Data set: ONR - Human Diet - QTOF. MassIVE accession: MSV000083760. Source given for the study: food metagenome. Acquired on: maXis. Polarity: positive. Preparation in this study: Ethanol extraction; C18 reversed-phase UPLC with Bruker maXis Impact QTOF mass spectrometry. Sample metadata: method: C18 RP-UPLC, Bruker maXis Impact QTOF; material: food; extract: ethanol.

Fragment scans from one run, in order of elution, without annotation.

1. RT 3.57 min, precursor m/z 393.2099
201.0055 ; intensité 5 | 219.0626 ; intensité 6 | 261.0754 ; intensité 5 | 268.0734 ; intensité 3 | 292.0716 ; intensité 3 | 300.9850 ; intensité 4 | 393.2090 ; intensité 100.

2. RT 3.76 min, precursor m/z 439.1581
133.0623 ; intensité 5 | 139.0395 ; intensité 9 | 147.0436 ; intensité 5 | 151.0413 ; intensité 5 | 158.9962 ; intensité 8 | 165.0175 ; intensité 5 | 220.0345 ; intensité 7 | 261.1030 ; intensité 9 | 437.1417 ; intensité 14 | 439.1570 ; intensité 100.

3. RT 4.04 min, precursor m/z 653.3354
331.0839 ; intensité 11 | 406.5509 ; intensité 9 | 653.3348 ; intensité 100.

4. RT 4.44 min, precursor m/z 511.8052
72.0815 ; intensité 26 | 86.0969 ; intensité 36 | 136.0765 ; intensité 71 | 185.1642 ; intensité 100 | 233.1278 ; intensité 80 | 235.1456 ; intensité 29 | 239.1498 ; intensité 26 | 261.1219 ; intensité 62 | 405.7289 ; intensité 39 | 434.2420 ; intensité 26.

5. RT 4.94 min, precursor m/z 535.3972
279.1936 ; intensité 100 | 280.1972 ; intensité 23 | 331.0803 ; intensité 12.

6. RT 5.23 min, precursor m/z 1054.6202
111.0445 ; intensité 26 | 153.0555 ; intensité 62 | 171.0671 ; intensité 15 | 227.1740 ; intensité 16 | 231.0862 ; intensité 100 | 292.1316 ; intensité 19 | 421.1716 ; intensité 15 | 647.3436 ; intensité 18 | 1051.5052 ; intensité 27 | 1054.6179 ; intensité 18.

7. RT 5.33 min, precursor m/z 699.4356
251.0959 ; intensité 5 | 269.1067 ; intensité 5 | 333.1727 ; intensité 4 | 351.1851 ; intensité 9 | 369.1956 ; intensité 100 | 370.2002 ; intensité 18 | 387.2063 ; intensité 100 | 388.2087 ; intensité 21 | 389.2089 ; intensité 3 | 699.4345 ; intensité 20.

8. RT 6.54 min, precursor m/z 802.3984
140.0696 ; intensité 8 | 152.0698 ; intensité 11 | 220.0386 ; intensité 11 | 337.2758 ; intensité 96 | 338.2813 ; intensité 22 | 538.2911 ; intensité 15 | 556.3038 ; intensité 100 | 557.3044 ; intensité 25 | 586.3145 ; intensité 16 | 604.3246 ; intensité 8.

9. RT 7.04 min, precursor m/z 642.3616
140.0695 ; intensité 10 | 188.0934 ; intensité 21 | 286.9898 ; intensité 50 | 339.2913 ; intensité 61 | 340.2928 ; intensité 24 | 463.2197 ; intensité 100 | 464.2292 ; intensité 13 | 540.3120 ; intensité 14 | 558.3168 ; intensité 21 | 559.3203 ; intensité 11.

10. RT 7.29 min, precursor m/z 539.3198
104.1066 ; intensité 5 | 339.2916 ; intensité 4 | 485.2619 ; intensité 3 | 537.3424 ; intensité 47 | 539.3181 ; intensité 100.

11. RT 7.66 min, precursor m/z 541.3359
104.1077 ; intensité 4 | 146.9809 ; intensité 2 | 341.3067 ; intensité 3 | 483.2525 ; intensité 2 | 487.2797 ; intensité 12 | 541.3335 ; intensité 100.

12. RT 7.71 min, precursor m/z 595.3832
595.3812 ; intensité 100.

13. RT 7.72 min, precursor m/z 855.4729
283.0217 ; intensité 10 | 531.4130 ; intensité 3 | 575.2369 ; intensité 7 | 577.5269 ; intensité 4 | 683.3535 ; intensité 6 | 855.4697 ; intensité 100.

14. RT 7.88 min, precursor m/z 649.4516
184.0743 ; intensité 15 | 217.0951 ; intensité 5 | 647.4413 ; intensité 5 | 649.4488 ; intensité 100.

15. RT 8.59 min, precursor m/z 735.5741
184.0727 ; intensité 100 | 185.0750 ; intensité 11 | 229.1431 ; intensité 6 | 309.1121 ; intensité 5 | 379.2801 ; intensité 15 | 380.2777 ; intensité 5 | 495.4049 ; intensité 5 | 555.4042 ; intensité 6 | 617.4501 ; intensité 5 | 679.3857 ; intensité 5.

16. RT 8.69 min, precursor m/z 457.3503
123.0828 ; intensité 2 | 455.3352 ; intensité 11 | 457.3509 ; intensité 100.

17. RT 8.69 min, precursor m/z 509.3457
256.2635 ; intensité 12 | 283.2660 ; intensité 13 | 509.3441 ; intensité 100.

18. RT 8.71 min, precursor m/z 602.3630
80.9476 ; intensité 4 | 184.0738 ; intensité 5 | 309.2834 ; intensité 6 | 602.3640 ; intensité 100.

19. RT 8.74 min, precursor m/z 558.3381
203.0557 ; intensité 2 | 309.2815 ; intensité 6 | 310.2810 ; intensité 2 | 555.2667 ; intensité 2 | 558.3376 ; intensité 100.

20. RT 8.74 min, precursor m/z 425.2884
203.0505 ; intensité 4 | 425.2867 ; intensité 100.

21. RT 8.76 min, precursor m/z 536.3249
120.0882 ; intensité 2 | 184.0715 ; intensité 2 | 256.2597 ; intensité 4 | 282.2786 ; intensité 2 | 309.2775 ; intensité 8 | 310.2830 ; intensité 3 | 311.2986 ; intensité 3 | 536.3228 ; intensité 100.

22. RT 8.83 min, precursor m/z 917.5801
600.4938 ; intensité 1 | 782.5734 ; intensité 2 | 783.5645 ; intensité 2 | 917.5804 ; intensité 100.

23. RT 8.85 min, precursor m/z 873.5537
146.9822 ; intensité 3 | 184.0750 ; intensité 4 | 310.2837 ; intensité 2 | 504.3421 ; intensité 2 | 625.5144 ; intensité 2 | 749.5096 ; intensité 3 | 808.5786 ; intensité 8 | 809.5854 ; intensité 3 | 810.5994 ; intensité 2 | 873.5567 ; intensité 100.

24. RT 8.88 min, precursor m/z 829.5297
184.0739 ; intensité 69 | 185.0783 ; intensité 6 | 399.2132 ; intensité 5 | 782.5790 ; intensité 5 | 829.5329 ; intensité 100.

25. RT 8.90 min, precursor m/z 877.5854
146.9824 ; intensité 3 | 286.9901 ; intensité 2 | 504.3448 ; intensité 5 | 625.5228 ; intensité 2 | 749.5134 ; intensité 3 | 751.5263 ; intensité 2 | 808.5837 ; intensité 8 | 809.5901 ; intensité 4 | 874.5582 ; intensité 2 | 877.5864 ; intensité 100.

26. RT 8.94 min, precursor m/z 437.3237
149.1360 ; intensité 3 | 315.1624 ; intensité 4 | 437.3226 ; intensité 100.

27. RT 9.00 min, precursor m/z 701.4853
107.0849 ; intensité 3 | 184.0734 ; intensité 10 | 601.5214 ; intensité 3 | 603.5350 ; intensité 3 | 699.3356 ; intensité 3 | 701.4836 ; intensité 100.

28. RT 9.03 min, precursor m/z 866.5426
146.9812 ; intensité 30 | 603.5337 ; intensité 100 | 604.5385 ; intensité 71 | 605.5430 ; intensité 17 | 625.5176 ; intensité 26 | 749.5087 ; intensité 18 | 750.5107 ; intensité 15 | 808.5864 ; intensité 79 | 809.5829 ; intensité 43 | 810.5927 ; intensité 13.

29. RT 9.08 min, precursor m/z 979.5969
282.2826 ; intensité 3 | 306.2806 ; intensité 7 | 308.2905 ; intensité 3 | 575.5035 ; intensité 6 | 576.5033 ; intensité 5 | 625.5113 ; intensité 3 | 683.3704 ; intensité 4 | 699.3553 ; intensité 3 | 808.5759 ; intensité 10 | 979.5963 ; intensité 100.

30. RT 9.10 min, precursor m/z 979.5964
282.2736 ; intensité 4 | 306.2773 ; intensité 13 | 575.4991 ; intensité 8 | 576.5087 ; intensité 4 | 699.3539 ; intensité 4 | 782.5729 ; intensité 4 | 783.5589 ; intensité 5 | 808.5846 ; intensité 11 | 866.5540 ; intensité 4 | 979.5965 ; intensité 100.

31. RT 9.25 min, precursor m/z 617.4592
331.9543 ; intensité 9 | 393.9695 ; intensité 15 | 413.9771 ; intensité 12 | 415.9725 ; intensité 13 | 455.9883 ; intensité 14 | 475.9943 ; intensité 18 | 477.9899 ; intensité 33 | 540.0068 ; intensité 75 | 558.0172 ; intensité 19 | 617.4610 ; intensité 100.

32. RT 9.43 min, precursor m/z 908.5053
146.9826 ; intensité 5 | 184.0728 ; intensité 6 | 283.0198 ; intensité 21 | 286.9885 ; intensité 12 | 303.9872 ; intensité 7 | 305.9793 ; intensité 100 | 306.9824 ; intensité 23 | 603.5268 ; intensité 5 | 782.5779 ; intensité 5 | 908.5150 ; intensité 41.

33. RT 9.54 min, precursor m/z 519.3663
181.0825 ; intensité 10 | 184.0724 ; intensité 21 | 311.2963 ; intensité 6 | 375.1847 ; intensité 5 | 517.2904 ; intensité 7 | 517.3679 ; intensité 13 | 519.3660 ; intensité 100.

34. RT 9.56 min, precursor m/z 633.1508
223.0634 ; intensité 2 | 224.0633 ; intensité 2 | 225.0608 ; intensité 4 | 266.9998 ; intensité 2 | 281.0538 ; intensité 3 | 355.0718 ; intensité 6 | 356.0694 ; intensité 4 | 357.0680 ; intensité 7 | 358.0699 ; intensité 3 | 633.1500 ; intensité 100.

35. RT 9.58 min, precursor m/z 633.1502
73.0486 ; intensité 2 | 223.0647 ; intensité 4 | 227.0345 ; intensité 2 | 281.0523 ; intensité 2 | 301.0595 ; intensité 3 | 355.0685 ; intensité 7 | 356.0701 ; intensité 6 | 357.0672 ; intensité 7 | 358.0693 ; intensité 3 | 633.1506 ; intensité 100.

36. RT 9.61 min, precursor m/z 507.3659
195.0975 ; intensité 4 | 229.1394 ; intensité 4 | 251.1252 ; intensité 4 | 256.2640 ; intensité 15 | 283.2635 ; intensité 10 | 313.2726 ; intensité 4 | 507.3664 ; intensité 100.

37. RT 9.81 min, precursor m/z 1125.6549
845.4243 ; intensité 3 | 1125.6564 ; intensité 100.

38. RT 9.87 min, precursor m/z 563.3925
225.1131 ; intensité 13 | 281.1359 ; intensité 8 | 282.2832 ; intensité 5 | 299.3025 ; intensité 2 | 309.3304 ; intensité 3 | 310.3125 ; intensité 7 | 339.2931 ; intensité 5 | 560.3986 ; intensité 4 | 561.3926 ; intensité 5 | 563.3934 ; intensité 100.

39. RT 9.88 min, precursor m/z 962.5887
681.3433 ; intensité 8 | 682.3549 ; intensité 2 | 683.3591 ; intensité 6 | 684.3636 ; intensité 2 | 799.5352 ; intensité 2 | 962.5887 ; intensité 100.

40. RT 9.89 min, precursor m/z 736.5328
184.0735 ; intensité 5 | 282.2803 ; intensité 2 | 300.2930 ; intensité 1 | 304.2654 ; intensité 1 | 320.2587 ; intensité 1 | 482.3112 ; intensité 1 | 554.5153 ; intensité 1 | 572.5233 ; intensité 1 | 734.5637 ; intensité 1 | 736.5327 ; intensité 100.

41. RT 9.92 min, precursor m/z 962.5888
184.0718 ; intensité 2 | 681.3468 ; intensité 12 | 682.3404 ; intensité 2 | 683.3598 ; intensité 7 | 684.3699 ; intensité 3 | 736.5368 ; intensité 5 | 737.5352 ; intensité 2 | 799.5410 ; intensité 2 | 962.5875 ; intensité 100.

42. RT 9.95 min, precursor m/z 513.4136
198.1836 ; intensité 3 | 256.2646 ; intensité 26 | 257.2670 ; intensité 4 | 262.2536 ; intensité 19 | 274.2734 ; intensité 4 | 283.1147 ; intensité 2 | 283.2647 ; intensité 24 | 284.2662 ; intensité 6 | 311.2930 ; intensité 4 | 513.4132 ; intensité 100.

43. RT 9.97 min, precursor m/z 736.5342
184.0739 ; intensité 1 | 482.3073 ; intensité 1 | 736.5343 ; intensité 100.

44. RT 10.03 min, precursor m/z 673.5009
184.0733 ; intensité 49 | 313.2750 ; intensité 4 | 337.2368 ; intensité 7 | 393.2589 ; intensité 5 | 494.4906 ; intensité 8 | 573.4808 ; intensité 4 | 575.5073 ; intensité 6 | 577.5249 ; intensité 4 | 671.4864 ; intensité 41 | 673.5028 ; intensité 100.

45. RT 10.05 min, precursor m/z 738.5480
184.0736 ; intensité 6 | 262.2545 ; intensité 2 | 484.3257 ; intensité 1 | 542.4978 ; intensité 1 | 560.5030 ; intensité 1 | 597.4893 ; intensité 11 | 598.4957 ; intensité 5 | 599.4937 ; intensité 1 | 736.5378 ; intensité 2 | 738.5491 ; intensité 100.

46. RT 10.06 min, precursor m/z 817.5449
86.0967 ; intensité 5 | 184.0738 ; intensité 100 | 185.0757 ; intensité 11 | 521.3082 ; intensité 4 | 629.5411 ; intensité 6 | 630.5551 ; intensité 3 | 631.5550 ; intensité 4 | 761.4727 ; intensité 4 | 814.6348 ; intensité 4 | 817.5449 ; intensité 44.

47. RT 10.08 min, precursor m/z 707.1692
223.0644 ; intensité 4 | 225.0629 ; intensité 2 | 299.0598 ; intensité 2 | 341.0185 ; intensité 4 | 355.0695 ; intensité 5 | 356.0707 ; intensité 4 | 357.0673 ; intensité 7 | 431.0926 ; intensité 3 | 705.5268 ; intensité 2 | 707.1683 ; intensité 100.

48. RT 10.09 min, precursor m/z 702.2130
184.0728 ; intensité 87 | 223.0626 ; intensité 34 | 262.2553 ; intensité 60 | 281.0505 ; intensité 29 | 299.0614 ; intensité 35 | 341.0175 ; intensité 26 | 355.0703 ; intensité 100 | 356.0702 ; intensité 32 | 359.0289 ; intensité 29 | 429.0875 ; intensité 26.

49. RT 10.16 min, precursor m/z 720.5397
184.0732 ; intensité 46 | 185.0766 ; intensité 7 | 282.2792 ; intensité 8 | 283.2860 ; intensité 6 | 308.2975 ; intensité 11 | 536.5061 ; intensité 6 | 537.5053 ; intensité 13 | 577.5211 ; intensité 7 | 621.4809 ; intensité 10 | 720.5389 ; intensité 100.

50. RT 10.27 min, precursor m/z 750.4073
184.0729 ; intensité 29 | 185.0764 ; intensité 5 | 186.0776 ; intensité 4 | 709.3804 ; intensité 100 | 710.3855 ; intensité 44 | 711.3802 ; intensité 52 | 712.3813 ; intensité 12 | 713.3885 ; intensité 3.

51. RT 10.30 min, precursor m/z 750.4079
184.0739 ; intensité 31 | 185.0779 ; intensité 6 | 313.2733 ; intensité 3 | 606.5560 ; intensité 5 | 709.3819 ; intensité 100 | 710.3835 ; intensité 56 | 711.3826 ; intensité 64 | 712.3834 ; intensité 21 | 713.3874 ; intensité 4.

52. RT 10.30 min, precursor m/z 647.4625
145.0287 ; intensité 4 | 147.1190 ; intensité 4 | 177.0554 ; intensité 10 | 264.2670 ; intensité 6 | 347.1788 ; intensité 8 | 403.2394 ; intensité 4 | 441.2932 ; intensité 15 | 591.3937 ; intensité 4 | 645.4800 ; intensité 4 | 647.4615 ; intensité 100.

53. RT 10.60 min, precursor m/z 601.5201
81.0696 ; intensité 7 | 95.0882 ; intensité 7 | 109.1014 ; intensité 5 | 135.1198 ; intensité 4 | 149.1296 ; intensité 5 | 263.2348 ; intensité 9 | 265.2491 ; intensité 7 | 557.4897 ; intensité 4 | 598.4493 ; intensité 4 | 601.5245 ; intensité 100.

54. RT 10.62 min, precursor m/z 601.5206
95.0857 ; intensité 5 | 123.1154 ; intensité 6 | 135.1197 ; intensité 6 | 137.1324 ; intensité 8 | 149.1323 ; intensité 4 | 263.2347 ; intensité 5 | 265.2564 ; intensité 7 | 411.3603 ; intensité 6 | 599.4958 ; intensité 5 | 601.5239 ; intensité 100.

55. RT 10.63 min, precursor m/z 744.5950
184.0734 ; intensité 100 | 282.2799 ; intensité 11 | 564.5346 ; intensité 41 | 565.5367 ; intensité 20 | 582.5436 ; intensité 10 | 583.5540 ; intensité 6 | 599.5056 ; intensité 9 | 600.5064 ; intensité 55 | 601.5099 ; intensité 15 | 744.5911 ; intensité 8.

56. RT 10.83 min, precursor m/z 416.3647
122.0718 ; intensité 4 | 123.0802 ; intensité 4 | 150.0677 ; intensité 23 | 151.0753 ; intensité 100 | 152.0802 ; intensité 15 | 164.0838 ; intensité 3 | 177.0920 ; intensité 7 | 191.1066 ; intensité 21 | 205.1226 ; intensité 3 | 416.3651 ; intensité 32.

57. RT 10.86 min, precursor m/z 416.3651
122.0725 ; intensité 3 | 123.0810 ; intensité 3 | 150.0676 ; intensité 22 | 151.0755 ; intensité 100 | 152.0803 ; intensité 15 | 164.0834 ; intensité 4 | 177.0904 ; intensité 6 | 191.1070 ; intensité 21 | 416.3651 ; intensité 25.

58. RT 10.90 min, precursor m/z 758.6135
120.9662 ; intensité 12 | 164.0071 ; intensité 23 | 184.0737 ; intensité 100 | 263.2353 ; intensité 9 | 282.2780 ; intensité 12 | 578.5524 ; intensité 52 | 579.5516 ; intensité 14 | 596.5652 ; intensité 18 | 599.5065 ; intensité 17 | 621.4863 ; intensité 27.

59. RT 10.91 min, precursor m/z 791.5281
184.0734 ; intensité 15 | 511.2871 ; intensité 7 | 512.2875 ; intensité 2 | 535.2866 ; intensité 12 | 536.2889 ; intensité 4 | 605.5563 ; intensité 2 | 615.4957 ; intensité 5 | 788.6060 ; intensité 1 | 789.5440 ; intensité 2 | 791.5281 ; intensité 100.

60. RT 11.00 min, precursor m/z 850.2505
223.0635 ; intensité 17 | 281.0521 ; intensité 17 | 299.0631 ; intensité 21 | 341.0161 ; intensité 19 | 355.0708 ; intensité 100 | 356.0700 ; intensité 34 | 357.0695 ; intensité 18 | 359.0297 ; intensité 22 | 371.1017 ; intensité 39 | 429.0903 ; intensité 27.

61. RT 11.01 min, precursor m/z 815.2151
147.0652 ; intensité 16 | 184.0739 ; intensité 17 | 221.0858 ; intensité 30 | 239.0951 ; intensité 19 | 281.0498 ; intensité 30 | 285.0099 ; intensité 17 | 299.0611 ; intensité 31 | 341.0169 ; intensité 15 | 355.0692 ; intensité 100 | 356.0680 ; intensité 29.

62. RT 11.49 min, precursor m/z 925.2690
223.0637 ; intensité 23 | 281.0508 ; intensité 17 | 299.0602 ; intensité 16 | 341.0201 ; intensité 25 | 355.0688 ; intensité 100 | 356.0707 ; intensité 35 | 357.0656 ; intensité 19 | 359.0282 ; intensité 22 | 371.1020 ; intensité 42 | 429.0913 ; intensité 36.

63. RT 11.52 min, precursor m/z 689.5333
163.0742 ; intensité 1 | 223.0616 ; intensité 1 | 686.4412 ; intensité 6 | 687.4409 ; intensité 2 | 687.5728 ; intensité 2 | 689.5322 ; intensité 100.

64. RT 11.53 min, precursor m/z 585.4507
123.0429 ; intensité 3 | 151.0774 ; intensité 2 | 529.3839 ; intensité 5 | 530.3893 ; intensité 3 | 558.0175 ; intensité 5 | 582.3604 ; intensité 3 | 585.4496 ; intensité 100.

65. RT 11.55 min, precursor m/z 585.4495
123.0436 ; intensité 4 | 165.0584 ; intensité 3 | 529.3878 ; intensité 10 | 558.0176 ; intensité 9 | 582.2943 ; intensité 3 | 583.3195 ; intensité 5 | 585.4475 ; intensité 100.

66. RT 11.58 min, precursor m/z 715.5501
117.9600 ; intensité 2 | 184.0753 ; intensité 2 | 713.3053 ; intensité 2 | 713.3598 ; intensité 2 | 713.4819 ; intensité 3 | 713.6151 ; intensité 3 | 715.5502 ; intensité 100.

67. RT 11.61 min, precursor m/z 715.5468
123.0404 ; intensité 6 | 197.0742 ; intensité 5 | 712.4249 ; intensité 5 | 713.2888 ; intensité 5 | 713.3545 ; intensité 6 | 713.4644 ; intensité 7 | 715.5466 ; intensité 100.

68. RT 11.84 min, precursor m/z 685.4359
685.4359 ; intensité 100.

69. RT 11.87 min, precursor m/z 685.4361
685.4363 ; intensité 100.

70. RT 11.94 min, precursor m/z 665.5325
439.1989 ; intensité 4 | 495.2663 ; intensité 17 | 496.2692 ; intensité 5 | 551.3246 ; intensité 11 | 552.3286 ; intensité 4 | 607.3884 ; intensité 6 | 662.5430 ; intensité 3 | 663.4025 ; intensité 2 | 663.4568 ; intensité 6 | 665.5332 ; intensité 100.

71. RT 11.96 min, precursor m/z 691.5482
237.1139 ; intensité 2 | 295.1474 ; intensité 2 | 391.2368 ; intensité 2 | 559.5103 ; intensité 4 | 688.4518 ; intensité 4 | 689.4279 ; intensité 2 | 689.5422 ; intensité 5 | 691.5480 ; intensité 100.

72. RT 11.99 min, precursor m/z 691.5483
137.0592 ; intensité 2 | 688.4529 ; intensité 3 | 688.5543 ; intensité 2 | 689.5155 ; intensité 3 | 691.5477 ; intensité 100.

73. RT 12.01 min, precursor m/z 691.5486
688.4421 ; intensité 1 | 689.4672 ; intensité 1 | 689.5410 ; intensité 1 | 691.5488 ; intensité 100.

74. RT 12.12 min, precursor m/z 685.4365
339.2960 ; intensité 3 | 615.4971 ; intensité 49 | 616.4980 ; intensité 25 | 683.3397 ; intensité 4 | 685.4359 ; intensité 100.

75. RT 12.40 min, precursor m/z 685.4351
685.4346 ; intensité 100 | 685.6002 ; intensité 5.

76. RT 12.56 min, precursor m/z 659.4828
90.9773 ; intensité 4 | 217.1045 ; intensité 4 | 495.2686 ; intensité 5 | 591.4979 ; intensité 100 | 592.4984 ; intensité 40 | 593.5032 ; intensité 15 | 656.6093 ; intensité 8 | 657.3965 ; intensité 4.

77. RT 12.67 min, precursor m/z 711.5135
643.5267 ; intensité 100 | 644.5272 ; intensité 33 | 645.5268 ; intensité 13 | 708.1685 ; intensité 3 | 709.1554 ; intensité 3.

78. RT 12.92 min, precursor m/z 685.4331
123.0429 ; intensité 5 | 617.5106 ; intensité 9 | 685.4366 ; intensité 100.

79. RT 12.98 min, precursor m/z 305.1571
167.9930 ; intensité 11 | 303.1386 ; intensité 12 | 303.3201 ; intensité 5 | 305.1571 ; intensité 100.

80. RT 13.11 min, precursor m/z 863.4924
207.9974 ; intensité 9 | 283.0206 ; intensité 10 | 583.2469 ; intensité 7 | 584.2507 ; intensité 3 | 603.5422 ; intensité 3 | 607.2534 ; intensité 7 | 639.5019 ; intensité 3 | 641.5090 ; intensité 10 | 861.4815 ; intensité 4 | 863.4943 ; intensité 100.

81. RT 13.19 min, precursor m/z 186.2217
98.9621 ; intensité 25 | 114.9556 ; intensité 15 | 116.9521 ; intensité 13 | 116.9719 ; intensité 100 | 118.9671 ; intensité 39 | 126.9672 ; intensité 91 | 128.9628 ; intensité 39 | 130.9512 ; intensité 13 | 148.9611 ; intensité 18 | 186.2212 ; intensité 15.

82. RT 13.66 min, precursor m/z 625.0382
477.9888 ; intensité 4 | 540.0053 ; intensité 11 | 558.0170 ; intensité 4 | 622.0284 ; intensité 100 | 623.0314 ; intensité 18.

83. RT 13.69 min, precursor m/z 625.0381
477.9900 ; intensité 4 | 540.0056 ; intensité 11 | 558.0157 ; intensité 4 | 622.0289 ; intensité 100 | 623.0320 ; intensité 18.
